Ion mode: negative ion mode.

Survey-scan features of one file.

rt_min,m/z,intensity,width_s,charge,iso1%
4.20,149.023,1.1e1,3,-,-
4.20,103.917,8.4e0,4,-,-
4.21,769.192,3.4e1,3,-,-
4.21,351.151,1.7e1,4,-,-
4.21,613.124,7.8e0,5,-,-
4.22,813.301,5.5e1,4,-,-
4.22,386.121,8.1e0,6,-,-
4.22,145.933,6.1e0,5,-,-
4.23,829.316,5.1e1,3,-,-
4.23,844.240,1.1e1,4,-,-
4.24,438.180,4.6e1,5,-,-
4.24,372.045,1.6e1,4,-,-
4.25,519.158,1.0e1,4,-,-
4.26,695.078,5.3e1,4,-,-
4.26,661.133,5.2e1,3,-,-
4.26,262.068,4.9e1,4,-,-
4.26,744.043,3.0e1,2,-,-
4.26,777.255,2.7e1,6,-,-
4.26,703.066,2.7e1,3,-,-
4.26,791.995,2.5e1,5,-,-
4.26,642.048,1.6e1,3,-,-
4.26,702.050,1.2e1,3,-,-
4.26,729.019,1.1e1,4,-,-
4.26,739.039,1.1e1,4,-,-
4.27,695.067,6.1e1,5,-,-
4.27,683.042,3.5e1,5,-,-
4.27,405.155,3.1e1,2,-,-
4.27,701.061,2.5e1,4,-,-
4.27,596.894,1.7e1,4,-,-
4.27,481.056,1.4e1,4,-,-
4.27,710.124,1.3e1,4,-,-
4.27,620.103,1.1e1,4,-,-
4.28,682.048,3.9e1,3,-,-
4.28,492.101,2.9e1,10,-,-
4.28,684.028,2.3e1,6,-,-
4.29,101.022,3.5e1,4,-,-
4.29,161.043,3.2e1,5,-,-
4.29,720.013,1.7e1,5,-,-
4.29,595.698,1.7e1,2,-,-
4.29,778.089,1.3e1,4,-,-
4.29,1068.128,1.1e1,4,-,-
4.29,635.122,1.0e1,5,-,-
4.29,716.099,8.1e0,5,-,-
4.30,102.947,2.0e1,10,-,-
4.30,113.023,1.6e1,5,-,-
4.30,943.310,8.1e0,4,-,-
4.32,581.184,7.0e1,3,-,-
4.34,623.157,6.3e1,4,1,37
4.34,729.228,8.1e0,4,-,-
4.35,513.209,3.8e1,4,-,-
4.36,777.265,2.9e1,9,-,-
4.37,753.223,6.9e1,4,-,-
4.37,754.217,4.4e1,4,-,-
4.37,591.171,1.8e1,3,-,-
4.37,146.938,1.1e1,3,-,-
4.38,225.109,3.7e1,4,-,-
4.38,341.080,1.1e1,2,-,-
4.39,530.107,6.5e1,3,-,-
4.39,431.186,4.6e1,4,1,29
4.39,421.161,1.8e1,3,-,-
4.40,524.225,1.2e1,3,-,-
4.40,698.190,9.1e0,4,-,-
4.41,361.162,2.3e1,4,-,-
4.42,125.873,8.1e0,8,-,-
4.43,419.133,6.0e1,3,-,-
4.44,223.058,2.0e1,8,-,-
4.44,170.833,1.8e1,13,-,-
4.45,522.209,1.0e1,4,-,-
4.46,581.186,2.0e1,4,-,-
4.46,178.974,7.1e0,5,-,-
4.46,146.945,9.1e0,5,-,-
4.47,173.868,8.1e0,5,-,-
4.47,417.160,8.1e0,6,-,-
4.49,621.243,9.1e0,4,-,-
4.50,533.965,1.1e1,4,-,-
4.50,145.926,9.7e0,3,-,-
4.51,529.975,3.9e1,4,-,-
4.51,358.025,1.9e1,5,-,-
4.51,1000.170,1.8e1,3,-,-
4.51,460.122,1.5e1,5,-,-
4.51,144.047,9.1e0,3,-,-
4.51,103.920,8.0e0,11,-,-
4.52,979.080,6.1e1,3,-,-
4.52,577.972,3.7e1,4,-,-
4.52,1011.062,3.4e1,2,-,-
4.52,532.989,3.0e1,5,-,-
4.52,612.920,1.9e1,4,-,-
4.52,170.838,1.5e1,5,-,-
4.52,527.028,6.1e0,3,-,-
4.52,154.055,3.9e1,4,-,-
4.52,549.010,3.2e1,3,-,-
4.52,259.010,2.9e1,3,-,-
4.52,948.125,1.6e1,4,-,-
4.52,332.016,1.6e1,4,-,-
4.53,519.022,2.8e1,3,-,-
4.53,174.827,9.8e0,4,-,-
4.56,593.152,3.5e1,5,-,-
4.57,421.160,5.2e1,3,-,-
4.57,528.114,3.8e1,3,-,-
4.57,520.075,3.7e1,4,-,-
